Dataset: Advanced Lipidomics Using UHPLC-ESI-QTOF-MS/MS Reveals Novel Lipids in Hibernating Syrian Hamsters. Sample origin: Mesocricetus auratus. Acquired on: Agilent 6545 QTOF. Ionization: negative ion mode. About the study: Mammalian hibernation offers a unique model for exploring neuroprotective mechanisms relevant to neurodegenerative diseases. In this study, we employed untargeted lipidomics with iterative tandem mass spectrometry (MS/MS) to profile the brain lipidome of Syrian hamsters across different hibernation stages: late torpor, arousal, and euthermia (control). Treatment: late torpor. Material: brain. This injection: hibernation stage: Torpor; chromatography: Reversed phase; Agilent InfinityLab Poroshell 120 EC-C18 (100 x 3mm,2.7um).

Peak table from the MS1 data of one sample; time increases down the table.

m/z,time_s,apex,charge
806.626,710,2.2e3,1
1542.227,710,1.4e3,1
789.612,710,1.4e3,-
110.991,710,9.0e2,-
878.574,710,2.1e3,-
1636.231,710,2.0e3,1
1484.141,710,1.4e3,1
910.677,711,4.9e3,1
934.664,711,4.8e3,1
1646.295,711,4.7e3,1
1076.836,711,4.6e3,1
898.675,711,4.4e3,1
1116.867,711,4.3e3,1
1124.836,711,4.2e3,1
1054.885,711,4.1e3,1
1136.837,711,3.8e3,1
1090.851,711,3.8e3,1
870.663,711,3.5e3,-
1110.821,711,3.5e3,1
930.685,711,2.6e3,1
1672.310,711,2.5e3,1
1620.280,711,1.9e3,1
1122.821,711,1.5e3,1
866.616,711,1.2e3,-
1096.805,711,1.2e3,-
1662.251,711,1.1e3,1
1150.851,711,5.1e3,1
882.666,711,4.9e3,1
1138.850,711,3.7e3,1
1164.868,711,3.4e3,1
1130.883,711,3.0e3,1
956.702,711,2.6e3,1
916.669,711,2.1e3,1
982.656,711,2.0e3,1
952.722,711,1.7e3,1
1578.224,711,1.4e3,1
1604.242,711,1.4e3,1
815.624,711,1.4e3,-
1144.898,711,1.4e3,-
840.600,711,1.2e3,-
915.693,711,9.3e2,-
895.635,711,9.2e2,-
945.598,712,1.4e3,-
922.646,712,1.0e3,-
879.622,712,5.1e3,-
640.586,712,4.3e3,1
905.632,712,2.6e3,-
943.641,712,2.4e3,1
916.627,712,1.6e3,-
682.536,712,1.4e3,-
223.081,712,1.1e3,-
710.562,712,1.0e3,-
305.214,713,5.2e3,-
1044.654,713,4.4e3,1
439.378,713,3.2e3,-
319.230,713,2.7e3,-
904.592,713,2.5e3,-
389.290,713,2.4e3,-
415.306,713,1.7e3,-
907.589,713,1.7e3,-
600.346,713,1.2e3,-
849.754,713,1.1e3,-
668.517,713,9.7e2,-
408.283,713,5.1e3,-
629.491,713,5.1e3,1
757.586,713,4.5e3,-
419.301,713,4.3e3,-
830.672,713,3.8e3,1
675.541,713,2.8e3,1
740.640,713,2.1e3,-
1152.672,713,1.9e3,1
601.342,713,1.8e3,-
383.173,713,1.4e3,-
856.687,714,5.2e3,1
850.675,714,4.7e3,1
482.321,714,3.3e3,-
1000.584,714,3.3e3,1
610.576,714,2.1e3,-
470.278,714,2.0e3,-
856.604,714,1.8e3,-
455.277,714,1.8e3,-
469.027,714,1.7e3,-
670.597,714,1.6e3,-
712.558,714,1.5e3,-
803.645,714,1.4e3,-
403.264,714,1.1e3,-
171.138,714,1.1e3,-
447.270,714,9.3e2,-
724.518,714,4.8e3,1
523.330,714,3.7e3,1
158.974,714,3.0e3,-
303.231,714,2.9e3,-
863.597,714,2.8e3,-
674.491,714,2.2e3,-
672.492,714,2.2e3,-
918.758,714,2.0e3,1
899.775,714,2.0e3,1
932.773,714,1.9e3,-
904.741,714,1.9e3,-
692.597,714,1.9e3,-
130.943,714,1.8e3,-
898.788,714,1.7e3,-
927.800,714,1.6e3,1
689.544,714,1.3e3,-
697.543,714,1.1e3,-
732.576,715,4.8e3,1
313.077,715,4.3e3,1
638.572,715,3.9e3,-
165.040,715,3.0e3,-
1564.248,715,2.5e3,1
936.680,715,2.3e3,-
593.408,715,1.9e3,-
874.822,715,1.6e3,-
636.592,715,1.2e3,-
533.386,715,1.0e3,-
199.169,715,9.9e2,-
972.671,715,4.6e3,1
618.582,715,4.2e3,1
983.017,715,2.6e3,-
1114.695,715,2.6e3,1
599.344,715,2.5e3,-
890.592,715,2.4e3,-
894.686,715,2.4e3,-
1120.843,715,2.1e3,1
1086.857,715,2.1e3,1
1136.678,715,2.0e3,1
1100.872,715,1.8e3,1
854.671,715,1.6e3,-
809.582,715,1.4e3,-
1178.666,715,1.3e3,-
1114.887,715,1.3e3,-
1008.651,715,1.2e3,-
928.600,715,1.1e3,-
752.611,715,1.1e3,-
611.364,715,1.0e3,-
877.697,715,1.0e3,-
927.676,716,4.2e3,1
1064.906,716,4.2e3,1
893.695,716,3.4e3,-
1117.699,716,3.2e3,1
1006.676,716,2.3e3,-
769.622,716,2.1e3,-
792.590,716,2.0e3,-
888.593,716,2.0e3,1
519.370,716,1.6e3,-
1134.857,716,1.6e3,1
929.646,716,1.5e3,-
354.344,716,1.4e3,-
975.677,716,1.3e3,-
205.159,716,1.2e3,-
212.063,716,1.1e3,-
157.121,716,1.1e3,-
624.569,716,4.0e3,-
896.643,716,3.9e3,1
467.409,716,3.2e3,1
661.537,716,1.8e3,-
1009.676,716,1.6e3,-
931.643,716,1.6e3,-
613.361,716,1.6e3,-
625.563,716,1.5e3,-
454.397,716,1.2e3,-
483.312,716,1.0e3,-
695.629,717,3.7e3,1
553.498,717,2.7e3,-
1038.662,717,1.3e3,-
1610.332,717,4.5e3,1
854.589,717,2.5e3,1
990.682,717,2.5e3,1
946.658,717,1.8e3,-
684.611,717,1.8e3,-
699.577,717,1.6e3,-
1092.867,718,4.9e3,1
986.658,718,4.5e3,1
958.647,718,4.3e3,1
1050.703,718,3.9e3,1
644.598,718,3.5e3,1
1624.312,718,3.5e3,-
758.591,718,3.3e3,1
910.704,718,2.8e3,-
918.641,718,2.8e3,1
918.686,718,2.5e3,1
1556.243,718,2.3e3,1
893.683,718,2.2e3,-
1110.948,718,2.2e3,1
1082.915,718,2.1e3,1
710.628,718,2.0e3,-
1072.685,718,1.8e3,-
1106.690,718,1.7e3,-
958.714,718,1.5e3,-
653.499,718,1.4e3,-
920.594,718,1.3e3,-
1000.736,718,1.3e3,-
1112.836,718,4.4e3,1
1106.881,718,4.4e3,1
1140.866,718,4.1e3,1
932.702,718,3.9e3,1
1601.272,718,2.5e3,-
1544.242,718,1.9e3,1
824.579,718,1.8e3,-
981.704,719,3.0e3,-
